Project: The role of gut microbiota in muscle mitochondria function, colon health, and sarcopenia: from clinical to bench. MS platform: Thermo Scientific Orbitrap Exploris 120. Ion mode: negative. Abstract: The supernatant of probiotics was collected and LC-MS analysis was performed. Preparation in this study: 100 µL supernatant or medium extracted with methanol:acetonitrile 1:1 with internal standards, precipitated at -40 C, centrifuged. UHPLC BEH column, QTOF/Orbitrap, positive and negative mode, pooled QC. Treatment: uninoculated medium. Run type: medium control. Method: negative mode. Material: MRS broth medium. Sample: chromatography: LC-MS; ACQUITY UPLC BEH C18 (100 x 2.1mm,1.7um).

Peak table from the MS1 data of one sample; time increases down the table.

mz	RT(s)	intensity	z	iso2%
556.2	138	3.9e5	1	-
507.2	138	3.9e5	1	-
257.1	138	3.1e5	-	-
745.4	138	2.9e5	1	-
469.2	138	1.9e5	-	-
225.1	138	1.6e5	-	-
468.2	138	8.3e4	-	-
253.2	138	5.1e4	-	-
448.3	138	3.2e5	-	-
254.1	138	2.2e5	-	-
290.1	138	1.1e5	-	-
394.2	138	9.8e4	-	-
629.3	138	8.7e4	-	-
413.2	138	4.6e4	-	-
383.1	138	4.6e4	-	-
218.1	139	1.8e5	-	-
183.1	139	1.8e5	-	-
253.1	139	1.8e5	-	-
297.2	139	9.2e4	-	-
530.3	139	4.7e4	-	-
435.2	139	4.7e4	-	-
303.1	140	8.8e5	-	-
317.1	140	7.2e5	1	-
174.1	140	6.7e5	-	-
444.2	140	4.0e5	1	-
887.5	140	3.3e5	1	19
214.1	140	2.1e5	-	-
302.1	140	1.9e5	-	-
270.1	140	1.9e5	-	-
455.3	140	1.7e5	-	-
414.2	140	1.7e5	-	-
204.1	140	1.4e5	-	-
325.1	140	1.1e5	-	-
192.0	140	1.1e5	-	-
399.3	140	1.0e5	-	-
341.2	140	5.4e4	-	-
615.3	140	4.4e4	-	-
213.0	140	7.8e5	-	-
167.0	140	2.8e5	-	-
159.0	140	2.3e5	-	-
123.1	140	2.1e5	-	-
248.1	140	1.8e5	-	-
238.1	140	1.3e5	-	-
343.1	140	1.3e5	-	-
412.2	140	9.1e4	-	-
510.3	140	8.7e4	1	-
644.3	140	6.6e4	-	-
447.2	140	5.1e4	-	-
381.1	140	4.4e4	-	-
625.3	140	4.4e4	-	-
218.9	141	2.2e5	-	-
145.1	141	1.2e5	-	-
278.1	141	1.1e5	-	-
474.2	141	1.0e5	-	-
568.3	141	6.8e4	-	-
235.1	142	1.7e6	1	-
170.1	142	5.1e5	-	-
362.1	142	3.7e5	-	-
176.0	142	3.5e5	-	-
200.1	142	2.8e5	-	-
364.2	142	1.2e5	-	-
653.4	142	1.1e5	-	-
503.2	142	8.4e4	-	-
516.3	142	6.8e4	-	-
473.3	142	6.1e4	-	-
614.3	142	5.3e4	-	-
477.2	142	5.0e4	-	-
627.4	142	4.8e4	-	-
720.4	142	4.0e4	-	-
221.1	142	1.3e6	-	-
558.3	142	4.6e5	1	-
160.1	142	3.8e5	-	-
100.0	142	1.6e5	-	-
457.2	142	1.3e5	-	-
554.3	142	7.9e4	-	-
329.2	142	6.9e4	-	-
310.1	142	4.4e4	-	-
187.1	143	1.4e6	-	-
359.1	143	4.0e5	1	-
544.3	143	3.9e5	-	-
198.1	143	3.2e5	-	-
459.2	143	2.2e5	-	-
518.3	143	1.9e5	-	-
486.3	143	1.5e5	-	-
532.3	143	1.4e5	1	-
485.3	143	1.4e5	-	-
463.3	143	1.3e5	-	-
381.2	143	1.3e5	-	-
348.1	143	1.1e5	-	-
613.4	143	6.8e4	-	-
515.2	143	6.4e4	-	-
312.2	144	1.3e6	1	-
642.4	144	9.4e5	1	-
431.2	144	6.8e5	1	-
255.2	144	5.9e5	-	-
425.2	144	4.6e5	1	-
452.3	144	3.7e5	1	-
375.2	144	1.7e5	-	-
423.2	144	1.3e5	1	-
91.0	144	1.3e5	-	-
548.3	144	1.2e5	-	-
390.1	144	1.1e5	-	-
438.2	144	7.1e4	-	-
521.2	144	6.1e4	-	-
475.2	144	5.6e4	-	-
413.2	144	5.6e4	-	-
598.4	144	4.4e4	-	-
603.4	144	4.3e4	-	-
300.2	144	1.7e6	1	-
229.1	144	6.8e5	-	-
249.1	144	5.3e5	1	-
109.0	144	2.9e5	-	-
346.1	144	2.0e5	1	-
79.0	144	1.7e5	-	-
252.1	144	1.5e5	-	-
173.1	145	4.0e5	-	-
223.1	145	2.7e5	1	-
199.1	145	2.5e5	-	-
593.3	145	1.5e5	1	-
415.2	145	1.3e5	-	-
538.3	145	7.6e4	-	-
607.3	145	4.8e4	-	-
439.2	146	7.0e5	1	-
365.1	146	2.8e5	-	-
203.1	146	2.7e5	-	-
336.1	146	2.4e5	-	-
494.2	146	2.3e5	1	-
355.1	146	1.4e5	-	-
379.2	146	1.3e5	-	-
583.3	146	1.1e5	-	-
284.3	146	6.6e4	-	-
320.2	146	2.1e5	-	-
353.2	146	8.1e4	-	-
208.1	146	7.7e4	-	-
569.3	146	5.3e4	-	-
450.2	146	5.1e4	-	-
138.1	146	4.8e4	-	-
557.3	147	9.5e5	1	-
600.3	147	1.2e5	-	-
639.3	147	4.1e4	-	-
429.2	148	4.3e5	1	-
347.1	148	3.5e5	-	-
544.3	148	2.5e5	1	-
427.1	148	2.3e5	-	-
477.2	148	2.2e5	-	-
619.3	148	2.2e5	1	-
290.1	148	1.9e5	-	-
633.3	148	1.8e5	1	-
500.3	148	1.7e5	-	-
443.2	148	1.6e5	-	-
546.3	148	1.4e5	-	-
304.1	148	1.1e5	-	-
416.2	148	7.2e4	-	-
641.3	148	6.3e4	-	-
629.4	148	5.5e4	-	-
511.2	148	5.0e4	-	-
307.1	148	1.4e6	1	-
183.1	148	6.7e5	-	-
512.2	148	5.9e5	-	-
540.3	148	4.8e5	1	-
291.1	148	2.6e5	-	-
490.2	148	1.6e5	-	-
599.3	148	1.1e5	-	-
585.3	148	9.9e4	-	-
106.0	148	9.9e4	-	-
509.2	148	7.7e4	-	-
205.0	148	5.6e4	-	-
271.1	149	4.4e5	-	-
523.3	149	9.0e4	-	-
296.1	150	1.3e6	1	-
120.0	150	9.4e5	-	-
184.1	150	6.6e5	-	-
427.3	150	3.5e5	-	-
196.1	150	2.6e5	-	-
287.1	150	1.6e5	-	-
417.2	150	1.5e5	-	-
327.2	150	1.4e5	-	-
553.3	150	7.7e4	-	-
220.1	150	7.0e4	-	-
459.2	150	1.5e5	-	-
491.2	150	1.4e5	-	-
341.1	150	1.2e5	-	-
381.1	151	1.6e6	1	-
373.1	151	7.4e5	-	-
274.1	151	5.2e5	-	-
380.1	151	4.0e5	-	-
390.2	151	3.4e5	-	-
454.2	151	3.2e5	-	-
745.4	151	2.8e5	1	-
349.1	151	2.4e5	-	-
354.1	151	2.1e5	-	-
278.1	151	1.5e5	-	-
590.3	151	1.2e5	-	-
294.1	151	8.2e4	-	-
326.2	152	1.1e6	-	-
464.2	152	9.7e5	1	-
223.1	152	7.8e5	-	-
210.1	152	6.5e5	-	-
361.1	152	6.1e5	-	-
389.2	152	4.2e5	-	-
248.1	152	2.8e5	-	-
351.1	152	2.7e5	-	-
617.3	152	2.6e5	-	-
205.1	152	2.2e5	-	-
486.3	152	2.0e5	-	-
305.1	152	1.8e5	-	-
260.1	152	1.8e5	-	-
140.0	152	1.1e5	-	-
437.3	152	1.2e6	-	-
114.0	152	5.4e5	-	-
551.3	152	1.6e5	-	-
474.2	152	8.8e4	-	-
371.2	153	1.1e6	1	-
441.2	153	1.1e6	-	-
343.1	153	5.9e5	-	-
414.1	153	4.8e5	-	-
513.3	153	4.3e5	1	-
787.4	153	3.5e5	1	-
635.3	153	3.4e5	-	-
258.1	153	1.7e5	-	-
370.1	153	1.6e5	-	-
293.2	153	1.5e5	-	-
256.2	153	1.5e5	-	-
139.1	153	1.4e5	-	-
264.0	153	1.2e5	-	-
236.1	153	1.2e5	-	-
172.0	154	1.7e6	-	-
85.0	154	1.4e6	-	-
394.2	154	1.1e6	-	-
360.1	154	1.1e6	-	-
352.1	154	9.7e5	1	-
90.0	154	9.5e5	-	-
142.1	154	9.1e5	-	-
99.0	154	5.5e5	-	-
125.0	154	5.3e5	-	-
434.2	154	4.8e5	-	-
330.2	154	4.8e5	-	-
436.2	154	4.7e5	-	-
146.0	154	4.3e5	-	-
83.0	154	4.1e5	-	-
230.1	154	4.0e5	-	-
505.2	154	3.8e5	-	-
605.3	154	3.8e5	-	-
492.2	154	3.4e5	-	-
601.4	154	2.9e5	-	-
448.2	154	2.8e5	-	-
625.3	154	2.7e5	1	-
136.1	154	2.0e5	-	-
350.2	154	1.9e5	-	-
238.1	154	1.5e5	-	-
322.1	154	1.3e6	1	-
579.4	154	1.2e6	1	-
464.3	154	5.0e5	-	-
628.4	154	4.2e5	-	-
358.2	154	3.7e5	-	-
102.0	154	3.2e5	-	-
504.2	154	1.1e5	-	-
671.3	155	3.3e5	1	-
547.2	155	3.2e5	-	-
220.1	155	1.5e5	-	-
480.2	156	1.7e6	-	-
300.1	156	1.5e6	-	-
242.1	156	1.5e6	-	-
128.0	156	1.2e6	-	-
244.1	156	1.0e6	-	-
207.1	156	1.0e6	-	-
506.3	156	9.6e5	-	-
229.1	156	8.6e5	-	-
129.0	156	8.0e5	-	-
338.2	156	7.2e5	-	-
309.1	156	6.7e5	-	-
538.3	156	6.0e5	1	-
169.1	156	5.8e5	-	-
336.2	156	5.8e5	-	-
458.3	156	5.4e5	-	-
324.2	156	5.1e5	-	-
577.3	156	4.2e5	-	-
265.1	156	3.7e5	-	-
246.1	156	1.3e6	-	-
269.1	156	1.2e6	-	-
313.1	156	1.1e6	-	-
427.2	156	1.1e6	-	-
482.2	156	9.4e5	-	-
442.3	156	9.4e5	-	-
455.2	156	8.3e5	-	-
235.1	156	8.3e5	-	-
334.1	156	7.9e5	-	-
95.0	156	7.1e5	-	-
424.1	156	6.1e5	-	-
117.0	156	5.5e5	-	-
243.1	156	5.1e5	-	-
376.2	156	4.5e5	-	-
270.1	156	4.4e5	-	-
385.2	156	4.3e5	-	-
450.2	156	3.8e5	-	-
512.3	156	3.8e5	-	-
200.1	156	3.7e5	-	-
557.3	156	3.6e5	-	-
451.2	156	3.3e5	-	-
518.2	156	3.2e5	-	-
197.1	156	3.2e5	-	-
268.1	156	3.1e5	-	-
320.1	156	3.1e5	-	-
317.1	156	2.9e5	-	-
380.2	156	2.9e5	-	-
498.3	156	2.6e5	-	-
97.0	156	2.4e5	-	-
280.1	156	1.8e5	-	-
351.1	157	1.6e6	-	-
257.1	157	1.4e6	-	-
275.1	157	1.1e6	-	-
375.2	157	6.6e5	-	-
423.2	157	1.5e5	-	-
72.0	158	9.4e5	-	-
192.1	158	6.9e5	-	-
740.4	158	4.9e5	-	-
259.1	158	2.3e5	-	-
462.2	158	1.3e6	1	-
290.1	158	9.9e5	-	-
523.3	158	9.1e5	-	-
417.2	158	6.2e5	-	-
439.2	158	5.0e5	-	-
476.3	158	4.7e5	-	-
195.1	158	4.3e5	-	-
428.2	158	4.2e5	-	-
341.1	158	4.2e5	-	-
543.3	158	4.1e5	-	-
478.2	158	4.1e5	-	-
121.0	158	3.2e5	-	-
314.1	158	2.9e5	-	-
239.1	158	2.9e5	-	-
447.2	158	2.8e5	-	-
507.3	158	2.7e5	-	-
415.2	158	2.6e5	-	-
103.0	159	1.5e6	-	-
526.3	159	4.1e5	-	-
486.2	160	1.5e6	-	-
429.2	160	7.0e5	-	-
295.1	160	1.7e6	-	-
374.1	160	1.2e6	-	-
461.2	160	8.5e5	-	-
508.2	160	7.1e5	-	-
500.2	160	7.1e5	-	-
631.3	160	4.1e5	-	-
155.1	160	3.2e5	-	-
601.2	160	2.5e5	-	-
454.2	160	2.0e5	-	-
285.1	160	2.0e5	-	-
336.1	160	1.5e5	-	-
252.1	161	1.6e6	-	-
158.1	161	1.3e6	-	-
690.4	161	1.1e6	-	-
355.2	161	7.6e5	-	-
157.1	161	5.9e5	-	-
504.2	161	5.3e5	-	-
189.1	161	4.0e5	-	-
475.2	161	2.5e5	-	-
261.1	161	2.5e5	-	-
440.2	161	2.4e5	-	-
262.1	161	2.1e5	-	-
292.1	162	1.7e6	-	-
339.2	162	1.4e6	-	-
263.1	162	1.1e6	-	-
373.2	162	7.8e5	-	-
212.1	162	7.0e5	-	-
316.2	162	6.4e5	-	-
333.1	162	4.6e5	-	-
560.3	162	4.3e5	1	-
519.2	162	3.2e5	-	-
409.2	162	2.7e5	-	-
230.1	162	2.5e5	-	-
153.0	162	1.3e6	-	-
251.1	162	9.8e5	-	-
277.1	162	9.3e5	-	-
387.2	162	6.2e5	-	-
438.2	162	4.7e5	-	-
516.3	162	3.7e5	-	-
498.3	162	2.3e5	-	-
546.3	163	8.8e5	1	-
306.1	163	7.8e5	-	-
250.1	163	6.8e5	-	-
340.1	163	6.3e5	-	-
74.0	163	5.5e5	-	-
687.4	163	3.6e5	1	-
343.2	164	1.3e6	-	-
278.1	164	1.2e6	-	-
369.2	164	1.1e6	1	-
435.2	164	5.3e5	-	-
284.3	164	8.4e4	-	-
247.1	164	1.1e6	-	-
134.1	164	1.5e5	-	-
268.2	166	6.5e5	-	-
338.1	166	5.6e5	-	-
515.3	166	2.2e5	-	-
297.2	166	1.2e5	-	-
258.1	166	9.7e5	-	-
423.2	166	6.4e5	-	-
247.2	166	5.6e5	-	-
260.1	166	3.9e5	-	-
559.3	166	2.7e5	-	-
